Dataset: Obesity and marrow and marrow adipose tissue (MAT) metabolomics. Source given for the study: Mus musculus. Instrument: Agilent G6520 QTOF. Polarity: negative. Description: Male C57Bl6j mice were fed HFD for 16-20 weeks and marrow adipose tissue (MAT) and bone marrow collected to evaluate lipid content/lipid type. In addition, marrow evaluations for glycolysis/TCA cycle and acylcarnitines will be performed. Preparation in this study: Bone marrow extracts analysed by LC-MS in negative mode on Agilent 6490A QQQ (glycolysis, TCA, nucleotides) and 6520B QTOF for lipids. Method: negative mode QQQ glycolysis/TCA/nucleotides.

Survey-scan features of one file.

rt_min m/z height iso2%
2.39 461.269 6.5e2 -
2.39 241.218 5.6e2 -
2.39 312.911 4.0e2 -
2.41 473.281 8.5e2 -
2.42 234.924 7.7e2 -
2.46 479.186 4.8e2 -
2.46 339.034 4.0e2 -
2.46 381.234 3.7e2 -
2.47 280.237 5.0e2 -
2.47 292.890 5.0e2 -
2.47 171.138 4.0e2 -
2.49 160.843 4.8e2 -
2.52 309.173 7.9e2 -
2.52 268.901 4.0e2 -
2.56 426.969 5.5e2 -
2.57 367.360 5.8e2 -
2.57 585.353 3.8e2 -
2.59 325.017 5.6e2 -
2.59 254.223 3.9e2 -
2.59 257.237 3.8e2 -
2.61 292.894 5.7e2 -
2.62 233.923 8.1e2 -
2.62 339.327 6.8e2 -
2.62 194.906 6.3e2 -
2.62 168.989 4.4e2 -
2.62 577.130 4.1e2 -
2.62 345.091 3.9e2 -
2.64 171.137 7.1e2 -
2.64 336.899 5.6e2 -
2.64 249.975 4.1e2 -
2.64 160.840 3.8e2 -
2.66 154.948 5.1e2 -
2.66 339.035 4.4e2 -
2.67 461.268 6.3e2 -
2.67 563.117 5.9e2 -
2.69 130.087 7.5e2 -
2.69 241.218 6.6e2 -
2.72 303.232 7.2e2 -
2.75 162.839 6.2e2 -
2.75 980.019 3.8e2 -
2.77 234.923 8.6e2 -
2.79 280.238 5.9e2 -
2.82 176.045 4.5e2 -
2.82 297.266 4.4e2 -
2.84 171.102 4.3e2 -
2.84 489.282 3.4e2 -
2.87 330.921 7.3e2 -
2.87 621.325 3.5e2 -
2.87 249.976 3.4e2 -
2.89 487.287 5.0e2 -
2.90 366.887 5.0e2 -
2.90 501.264 4.0e2 -
2.95 285.274 6.2e2 -
2.95 168.990 5.3e2 -
2.97 248.045 4.6e2 -
2.97 209.936 3.3e2 -
2.99 297.248 4.8e2 -
2.99 336.901 4.8e2 -
2.99 268.903 4.3e2 -
3.00 59.013 4.8e2 -
3.02 261.057 7.5e2 -
3.02 134.894 5.2e2 -
3.02 621.315 4.4e2 -
3.02 461.259 4.3e2 -
3.02 489.272 3.9e2 -
3.05 274.051 5.4e2 -
3.05 421.232 3.2e2 -
3.09 585.343 7.8e2 -
3.09 297.245 6.3e2 -
3.10 503.262 3.9e2 -
3.10 283.415 3.3e2 -
3.12 621.323 4.6e2 -
3.15 487.279 6.9e2 -
3.15 209.936 6.2e2 -
3.15 268.899 5.4e2 -
3.17 154.949 6.8e2 -
3.17 289.912 3.3e2 -
3.19 209.068 5.8e2 -
3.19 176.043 4.7e2 -
3.19 285.265 3.8e2 -
3.19 311.169 3.7e2 -
3.20 130.088 7.7e2 -
3.20 174.954 3.0e2 -
3.22 261.059 6.2e2 -
3.22 503.261 5.5e2 -
3.22 336.900 4.9e2 -
3.22 160.842 4.9e2 -
3.24 171.139 7.4e2 -
3.25 287.913 7.4e2 -
3.25 228.206 5.5e2 -
3.27 249.978 4.3e2 -
3.29 310.903 7.5e2 -
3.29 533.266 4.9e2 -
3.30 268.900 4.6e2 -
3.30 621.311 4.4e2 -
3.33 112.051 6.4e2 -
3.33 213.188 5.6e2 -
3.33 327.017 3.5e2 -
3.35 162.840 7.3e2 -
3.35 272.882 6.4e2 -
